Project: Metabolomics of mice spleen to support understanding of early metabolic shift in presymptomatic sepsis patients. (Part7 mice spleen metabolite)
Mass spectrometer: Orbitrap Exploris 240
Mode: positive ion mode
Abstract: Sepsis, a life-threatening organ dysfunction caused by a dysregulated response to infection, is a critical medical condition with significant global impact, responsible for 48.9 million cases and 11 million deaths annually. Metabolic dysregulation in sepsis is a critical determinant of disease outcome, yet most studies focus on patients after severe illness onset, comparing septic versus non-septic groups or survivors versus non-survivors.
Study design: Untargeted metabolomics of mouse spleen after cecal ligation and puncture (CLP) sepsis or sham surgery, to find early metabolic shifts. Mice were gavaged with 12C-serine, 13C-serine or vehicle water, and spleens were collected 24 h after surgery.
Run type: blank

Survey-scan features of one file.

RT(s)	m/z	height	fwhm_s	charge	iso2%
474	358.050	2.0e5	3	-	-
474	267.925	1.6e5	58	-	-
474	325.199	1.5e5	5	-	-
474	168.920	1.3e5	7	-	-
474	207.174	2.3e5	11	-	-
474	179.143	1.4e5	29	-	-
474	203.081	1.2e5	6	-	-
475	253.143	2.2e5	9	-	-
475	179.107	1.4e5	8	-	-
475	151.112	1.3e5	46	-	-
476	197.154	3.0e5	21	-	-
476	173.078	1.6e5	19	-	-
476	141.091	1.1e5	5	-	-
476	210.185	3.1e5	3	-	-
476	264.194	2.3e5	3	-	-
476	83.060	1.3e5	71	-	-
476	177.993	1.2e5	5	-	-
476	127.112	9.9e4	5	-	-
477	183.174	1.7e5	33	-	-
477	286.201	1.6e5	5	-	-
478	283.190	1.6e5	5	-	-
478	181.159	1.5e5	11	-	-
478	125.096	1.2e5	11	-	-
478	396.274	3.8e5	3	-	-
478	299.162	2.4e5	3	-	-
478	163.075	2.0e5	8	-	-
478	98.096	1.1e5	53	-	-
478	207.138	1.1e5	9	-	-
479	187.148	3.2e5	4	-	-
479	311.185	2.0e5	3	-	-
480	427.317	3.6e5	3	-	-
480	205.159	2.9e5	5	-	-
480	203.175	2.6e5	3	-	-
480	240.196	2.1e5	3	-	-
480	382.297	1.6e5	7	-	-
480	213.149	3.1e5	11	-	-
480	213.185	2.3e5	18	-	-
480	399.235	1.1e5	9	-	-
481	285.206	3.2e5	7	-	-
481	307.188	2.9e5	3	-	-
481	267.195	2.8e5	17	-	-
481	301.141	1.3e5	53	-	-
481	176.972	8.7e4	3	-	-
482	490.265	3.6e5	3	-	-
482	333.264	2.5e5	3	-	-
482	339.214	2.4e5	4	-	-
482	241.143	2.3e5	4	-	-
482	216.196	2.3e5	5	-	-
482	263.125	1.9e5	3	-	-
482	135.117	1.3e5	6	-	-
482	115.038	1.0e5	6	-	-
482	446.239	3.8e5	3	-	-
482	297.242	2.6e5	3	-	-
482	99.044	1.2e5	48	-	-
483	198.185	2.6e5	5	-	-
483	287.233	2.2e5	3	-	-
483	217.068	1.2e5	47	-	-
483	265.179	9.8e4	15	-	-
484	224.201	1.3e5	3	-	-
484	332.860	9.3e4	3	-	-
484	299.258	8.3e4	3	-	-
484	319.175	3.7e5	3	-	-
484	384.275	3.3e5	5	-	-
484	210.185	2.7e5	3	-	-
484	341.157	1.2e5	3	-	-
484	258.206	1.2e5	3	-	-
484	291.253	6.9e4	3	-	-
485	184.170	3.8e5	3	-	-
485	173.154	3.3e5	5	-	-
485	217.106	1.6e5	49	-	-
485	369.384	3.2e5	16	-	-
485	271.189	3.1e5	5	-	-
485	223.169	2.8e5	25	-	-
485	115.112	2.0e5	3	-	-
485	241.180	1.1e5	6	-	-
485	127.112	9.9e4	3	-	-
486	620.364	3.4e5	3	-	-
486	272.222	2.7e5	3	-	-
486	267.157	1.3e5	9	-	-
486	87.085	1.1e5	8	-	-
487	258.279	2.7e5	3	-	-
487	225.185	1.9e5	32	-	-
487	146.974	1.1e5	56	-	-
488	331.217	3.8e5	4	-	-
488	283.188	2.3e5	5	-	-
488	175.148	1.3e5	8	-	-
488	143.070	4.1e5	3	-	-
488	111.044	2.9e5	3	-	-
488	226.217	1.6e5	3	-	-
488	251.163	1.4e5	31	-	-
488	281.247	1.3e5	166	-	-
488	168.919	1.1e5	46	-	-
488	93.070	8.5e4	5	-	-
489	706.329	3.8e5	3	-	-
489	177.127	3.7e5	5	-	-
489	253.141	2.9e5	5	-	-
489	149.132	2.8e5	4	-	-
489	200.237	2.8e5	3	-	-
489	87.077	2.4e5	7	-	-
489	219.174	2.3e5	7	-	-
